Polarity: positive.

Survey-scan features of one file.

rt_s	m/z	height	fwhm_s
82	426.997	1.3e1	4
82	277.032	6.9e1	11
82	185.006	5.0e1	6
82	138.998	2.7e1	4
83	127.038	2.6e1	10
83	407.987	1.2e1	3
84	365.101	4.5e1	12
84	407.998	1.5e1	4
84	111.008	1.4e1	4
85	102.052	1.4e1	8
85	130.963	1.2e1	3
86	492.173	2.3e1	5
86	104.053	4.4e1	6
86	141.959	3.0e1	9
86	113.964	2.0e1	7
87	397.033	1.2e1	8
88	601.050	1.4e1	3
88	158.963	1.5e1	9
88	544.052	1.3e1	3
89	277.035	4.9e1	7
89	450.973	3.7e1	4
89	123.052	1.2e1	3
90	405.980	5.1e1	5
90	141.017	4.5e1	4
90	189.039	1.8e1	9
90	227.012	6.9e1	4
90	143.033	5.9e1	5
90	449.967	5.0e1	5
90	222.061	4.9e1	3
90	247.129	3.6e1	4
90	123.010	2.8e1	4
90	187.022	2.3e1	4
91	147.080	2.0e1	5
91	431.935	1.8e1	3
91	115.037	1.8e1	7
91	261.054	1.8e1	6
91	157.014	6.4e1	5
91	111.008	5.3e1	5
91	451.988	2.4e1	4
92	485.031	1.7e1	4
92	335.946	3.3e1	5
92	492.898	1.2e1	3
93	427.015	1.8e1	8
93	229.150	3.5e1	4
93	263.950	2.0e1	5
93	130.969	1.5e1	3
94	293.575	1.6e1	4
94	382.010	1.3e1	4
94	145.044	1.2e1	3
94	338.590	1.2e1	4
95	128.952	2.2e1	6
96	141.959	3.4e1	12
96	157.009	2.7e1	2
96	188.091	1.3e1	7
97	113.033	1.6e1	3
97	115.038	1.5e1	5
97	365.103	2.9e1	5
99	256.124	2.1e1	7
100	113.961	2.0e1	6
101	143.955	1.3e1	13
102	148.060	2.4e1	7
103	322.079	2.3e1	7
103	292.134	1.3e1	8
103	182.080	4.3e1	5
103	275.993	2.9e1	5
104	158.963	3.7e1	11
104	128.953	2.3e1	9
106	141.961	4.8e1	7
106	348.073	3.7e1	6
106	136.072	1.7e1	7
107	143.960	1.7e1	4
109	556.128	4.1e1	2
109	172.057	2.0e1	6
109	217.121	1.2e1	4
109	292.035	1.2e1	4
109	696.067	5.3e1	3
109	141.958	5.0e1	11
109	330.058	5.0e1	4
109	538.114	4.7e1	2
109	158.959	3.6e1	9
109	290.565	3.3e1	3
109	278.569	2.5e1	4
111	229.151	6.7e1	7
111	245.075	2.7e1	2
111	114.050	1.2e1	5
112	524.186	6.2e1	7
112	166.059	6.2e1	6
113	241.152	5.3e1	14
113	666.066	3.2e1	4
113	355.071	5.2e1	4
113	119.049	4.3e1	4
113	667.071	2.9e1	3
113	486.110	2.1e1	4
113	102.029	2.1e1	3
114	346.052	6.2e1	3
114	189.956	4.4e1	5
114	298.562	2.3e1	4
114	275.559	1.7e1	4
114	243.042	1.6e1	3
114	152.057	2.7e1	4
115	189.120	2.1e1	4
116	113.963	3.8e1	11
116	128.954	1.5e1	3
117	169.011	3.2e1	5
117	133.106	4.1e1	4
118	260.163	3.9e1	4
119	247.129	3.3e1	4
120	229.158	4.1e1	5
120	916.299	2.4e1	3
120	219.131	2.3e1	4
120	411.018	1.8e1	3
121	702.108	1.6e1	2
121	233.151	3.9e1	3
123	193.133	1.1e1	4
124	137.050	2.3e1	4
126	141.961	4.7e1	13
126	239.100	3.0e1	4
126	111.028	1.4e1	3
127	317.182	1.3e1	5
127	184.057	5.1e1	4
127	113.966	4.8e1	9
127	334.161	4.3e1	4
127	128.955	3.4e1	4
129	153.011	1.3e1	3
129	307.073	1.4e1	6
129	151.038	1.2e1	3
130	478.097	3.9e1	3
130	123.042	2.1e1	4
130	384.017	1.2e1	5
132	128.951	3.3e1	8
132	221.092	2.7e1	4
132	208.063	1.2e1	5
132	141.957	4.2e1	19
133	114.969	1.4e1	5
134	158.002	2.4e1	8
134	150.058	1.7e1	3
135	269.112	3.3e1	4
135	157.999	2.1e1	4
135	153.040	1.2e1	4
136	160.074	3.9e1	5
136	358.204	3.5e1	3
136	491.194	1.9e1	4
137	121.025	1.7e1	3
138	181.059	3.3e1	3
138	140.049	1.3e1	4
138	166.079	1.3e1	5
138	109.030	1.9e1	4
140	114.970	1.3e1	5
141	186.953	2.3e1	4
142	215.139	3.6e1	3
142	102.093	1.6e1	4
142	179.052	1.6e1	5
143	128.953	3.0e1	4
143	271.074	5.4e1	3
143	179.047	2.2e1	6
144	217.152	5.8e1	4
144	115.961	1.2e1	4
144	376.169	1.6e1	4
145	305.116	4.1e1	3
145	121.084	2.6e1	4
146	322.086	1.7e1	4
147	141.960	4.5e1	9
148	138.054	2.6e1	3
148	111.019	1.9e1	7
148	130.967	4.4e1	44
148	102.097	1.3e1	3
149	215.137	1.9e1	3
150	434.142	2.6e1	3
150	116.070	1.7e1	4
150	130.009	1.2e1	6
150	452.164	3.2e1	3
150	286.174	2.9e1	3
152	186.960	2.3e1	4
152	318.173	1.6e1	3
153	452.176	2.4e1	4
153	103.052	4.2e1	3
153	107.047	2.1e1	4
154	745.359	4.6e1	3
155	195.123	2.6e1	2
156	338.095	3.3e1	4
157	434.156	5.6e1	6
157	128.950	3.5e1	6
158	111.020	1.7e1	14
159	385.117	5.9e1	3
159	317.180	2.5e1	4
160	155.034	3.1e1	3
160	382.167	2.9e1	5
161	282.146	2.4e1	2
162	128.953	3.6e1	18
163	202.113	2.4e1	5
164	201.126	2.3e1	3
164	102.092	1.5e1	4
165	158.004	3.0e1	12
165	531.167	1.5e1	4
166	171.027	2.2e1	5
167	260.158	5.1e1	5
167	308.093	3.9e1	3
167	516.227	3.3e1	6
167	243.134	2.6e1	4
168	141.960	4.6e1	27
